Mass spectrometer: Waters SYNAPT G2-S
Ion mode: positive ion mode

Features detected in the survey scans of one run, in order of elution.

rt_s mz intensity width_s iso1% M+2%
779 236.1674 4.6e2 32 - -
779 376.1003 2.5e2 37 - -
782 297.2169 1.1e3 134 - -
782 139.0503 8.4e2 247 - -
782 538.1605 6.3e2 20 - -
782 175.1329 5.7e2 45 - -
782 234.1856 3.8e2 52 - -
782 139.9511 3.5e2 40 - -
782 173.1304 3.4e2 98 - -
782 478.2578 3.3e2 32 - -
782 258.9173 3.1e2 28 - -
787 763.2101 1.3e3 89 - -
787 351.0911 7.8e2 60 - -
787 178.0034 6.4e2 192 - -
787 407.3356 6.1e2 199 - -
787 476.3043 5.3e2 57 - -
787 799.2539 4.7e2 57 - -
791 328.2087 4.8e2 24 - -
791 365.0517 4.0e2 45 - -
791 135.0803 3.8e2 102 - -
791 177.1269 3.7e2 40 - -
795 252.1701 1.0e3 127 - -
795 432.2808 3.7e2 53 - -
795 252.1229 3.7e2 41 - -
795 167.1166 3.5e2 40 - -
799 280.1904 7.0e2 135 - -
799 196.8790 6.0e2 100 - -
799 174.9725 5.1e2 40 - -
799 251.0407 4.8e2 94 - -
799 246.1803 4.5e2 17 - -
799 477.2956 4.5e2 73 - -
799 179.1181 3.8e2 109 - -
799 209.9150 2.8e2 28 - -
804 233.9551 1.2e3 93 - -
804 356.0716 8.6e2 28 - -
804 273.1683 5.7e2 44 - -
804 253.1426 5.5e2 207 - -
804 225.1456 4.9e2 122 - -
804 290.1769 4.8e2 25 - -
804 112.8958 4.6e2 73 - -
804 292.1899 4.6e2 85 - -
807 345.0775 1.2e3 17 - -
807 219.0500 1.1e3 102 - -
807 384.0615 5.1e2 73 - -
807 125.1082 4.6e2 65 - -
807 248.1651 4.0e2 33 - -
811 127.0730 7.3e2 207 - -
815 216.9284 9.8e2 179 - -
815 365.0488 7.9e2 137 - -
815 371.3255 6.9e2 264 - -
815 415.2524 5.8e2 53 - -
815 285.0014 4.9e2 150 - -
815 306.3046 4.1e2 40 - -
815 257.9543 3.5e2 20 - -
815 369.3823 3.1e2 37 - -
819 357.0659 7.3e2 77 - -
819 325.2118 7.2e2 73 - -
819 401.0330 6.9e2 93 - -
819 122.9566 5.3e2 240 - -
819 206.1386 4.8e2 65 - -
819 122.0814 4.4e2 129 - -
819 231.2514 4.0e2 114 - -
819 514.5329 3.7e2 32 - -
824 191.1146 8.3e2 20 - -
824 375.9991 5.6e2 105 - -
824 479.0472 5.1e2 77 - -
824 137.0963 4.0e2 33 - -
824 367.0630 3.4e2 48 - -
827 155.9781 1.5e3 159 - -
827 667.2256 1.3e3 17 - -
827 265.0374 1.0e3 33 - -
827 356.9874 1.0e3 107 - -
827 178.1433 5.7e2 57 - -
827 224.0938 4.2e2 50 - -
827 381.0244 3.8e2 25 - -
827 231.0688 3.8e2 44 - -
827 142.9644 3.5e2 33 - -
827 324.3247 3.5e2 17 - -
827 452.9740 2.9e2 15 - -
832 223.0449 9.4e2 190 - -
832 316.9777 8.7e2 162 - -
832 307.2026 6.2e2 82 - -
832 371.0994 4.0e2 45 - -
832 151.1153 3.1e2 28 - -
836 296.1695 1.2e3 202 - -
836 714.5482 5.4e2 41 - -
836 187.1454 5.2e2 32 - -
836 234.1854 3.3e2 40 - -
839 265.0009 1.1e3 170 - -
839 199.1806 7.4e2 195 - -
839 779.6919 6.8e2 40 - -
839 376.9949 6.1e2 125 - -
839 160.9018 4.4e2 102 - -
839 249.1948 3.9e2 122 - -
844 209.1655 1.3e3 48 - -
844 418.0456 1.2e3 145 - -
844 371.2268 6.8e2 256 - -
844 280.0957 6.1e2 125 - -
844 462.2855 5.4e2 40 - -
844 170.1286 5.0e2 53 - -
